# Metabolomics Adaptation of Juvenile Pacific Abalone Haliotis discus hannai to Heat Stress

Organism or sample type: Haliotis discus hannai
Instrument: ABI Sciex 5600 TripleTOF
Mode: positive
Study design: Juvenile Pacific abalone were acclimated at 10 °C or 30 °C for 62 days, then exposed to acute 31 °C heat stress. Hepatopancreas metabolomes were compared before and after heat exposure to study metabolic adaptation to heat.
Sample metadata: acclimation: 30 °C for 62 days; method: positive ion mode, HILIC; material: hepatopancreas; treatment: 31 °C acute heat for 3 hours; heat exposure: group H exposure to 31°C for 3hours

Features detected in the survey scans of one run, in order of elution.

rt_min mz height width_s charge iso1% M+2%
6.14 485.331 7.8e3 217 - - -
6.14 276.141 7.7e3 4 - - -
6.14 255.180 5.6e3 5 - - -
6.14 428.682 5.4e3 3 - - -
6.14 286.148 4.7e3 3 - - -
6.14 163.060 4.6e3 3 - - -
6.14 200.047 4.6e3 43 - - -
6.14 138.053 4.6e3 5 - - -
6.14 324.226 4.2e3 6 - - -
6.14 244.200 4.2e3 29 - - -
6.14 381.215 4.1e3 5 - - -
6.14 428.165 4.0e3 4 - - -
6.14 289.174 3.8e3 3 - - -
6.14 328.132 3.8e3 6 - - -
6.14 223.062 3.2e3 8 - - -
6.14 374.235 3.2e3 21 - - -
6.14 455.223 3.1e3 16 - - -
6.14 144.064 3.0e3 4 - - -
6.14 311.178 2.8e3 11 - - -
6.14 256.117 2.6e3 3 - - -
6.15 281.145 1.9e4 11 - - -
6.15 449.044 1.6e4 3 - - -
6.15 159.076 1.4e4 4 - - -
6.15 629.274 1.4e4 3 1 34 -
6.15 174.085 1.4e4 74 - - -
6.15 356.087 9.9e3 4 1 24 -
6.15 167.078 8.9e3 12 - - -
6.15 565.268 7.3e3 3 - - -
6.15 612.260 6.1e3 3 - - -
6.15 209.163 5.9e3 41 - - -
6.15 318.176 5.4e3 3 - - -
6.15 386.129 4.4e3 9 - - -
6.15 362.190 3.8e3 3 - - -
6.15 652.262 3.6e3 5 - - -
6.15 425.175 3.2e3 5 - - -
6.15 230.138 2.7e3 10 - - -
6.15 314.242 2.7e3 28 - - -
6.15 191.146 2.6e3 7 - - -
6.15 525.139 2.5e3 6 - - -
6.16 206.101 1.5e4 4 - - -
6.16 463.190 1.4e4 4 - - -
6.16 441.206 1.3e4 5 1 32 -
6.16 657.220 7.7e3 3 - - -
6.16 606.262 3.9e3 8 - - -
6.16 479.165 3.6e3 4 - - -
6.16 218.102 3.4e3 8 - - -
6.18 158.080 1.1e4 3 - - -
6.18 322.105 7.1e3 3 - - -
6.18 1011.420 3.4e3 5 1 55 -
6.18 204.085 3.1e3 4 - - -
6.18 268.649 2.6e3 6 - - -
6.18 989.438 2.5e3 5 - - -
6.19 605.262 1.8e4 4 1 30 -
6.19 510.226 1.4e4 3 - - -
6.19 341.154 6.6e3 3 - - -
6.19 583.279 3.2e3 5 - - -
6.19 532.208 2.9e3 3 - - -
6.19 967.419 2.8e3 3 1 50 -
6.19 270.143 2.7e3 8 - - -
6.20 304.160 2.1e4 4 - - -
6.20 222.096 7.8e3 5 - - -
6.20 247.128 5.8e3 5 - - -
6.22 518.193 1.5e4 3 1 23 17
6.22 387.138 1.4e4 5 1 23 -
6.22 384.185 8.1e3 7 - - -
6.22 164.091 6.7e3 4 - - -
6.22 478.201 6.5e3 3 - - -
6.22 708.289 6.5e3 5 1 33 -
6.22 476.189 6.2e3 4 - - -
6.22 277.045 4.8e3 3 - - -
6.22 730.272 4.2e3 5 1 39 -
6.22 391.169 4.0e3 5 - - -
6.22 331.207 3.5e3 5 - - -
6.22 368.215 3.0e3 5 - - -
6.23 180.085 7.4e3 6 - - -
6.23 283.139 7.3e3 3 - - -
6.23 123.054 7.0e3 8 - - -
6.23 219.097 4.6e3 4 - - -
6.23 939.391 4.0e3 5 1 49 -
6.23 417.243 3.7e3 4 - - -
6.23 593.300 3.3e3 2 - - -
6.23 526.259 3.1e3 8 1 33 -
6.23 126.020 3.1e3 5 - - -
6.23 589.232 2.6e3 5 - - -
6.23 429.209 2.5e3 6 - - -
6.24 238.043 1.1e4 3 - - -
6.24 332.169 9.9e3 4 1 24 -
6.24 816.323 8.3e3 5 1 44 15
6.24 264.106 5.3e3 6 - - -
6.24 560.217 4.0e3 4 - - -
6.24 861.380 3.7e3 4 1 41 -
6.24 613.192 3.3e3 5 - - -
6.24 838.303 3.2e3 3 - - -
6.24 931.425 2.5e3 5 - - -
6.25 325.112 2.2e4 11 - - -
6.25 953.407 1.4e4 4 1 47 15
6.25 172.095 7.4e3 4 - - -
6.25 1010.424 6.6e3 5 - - -
6.25 466.214 5.9e3 5 2 40 -
6.25 474.289 5.8e3 5 - - -
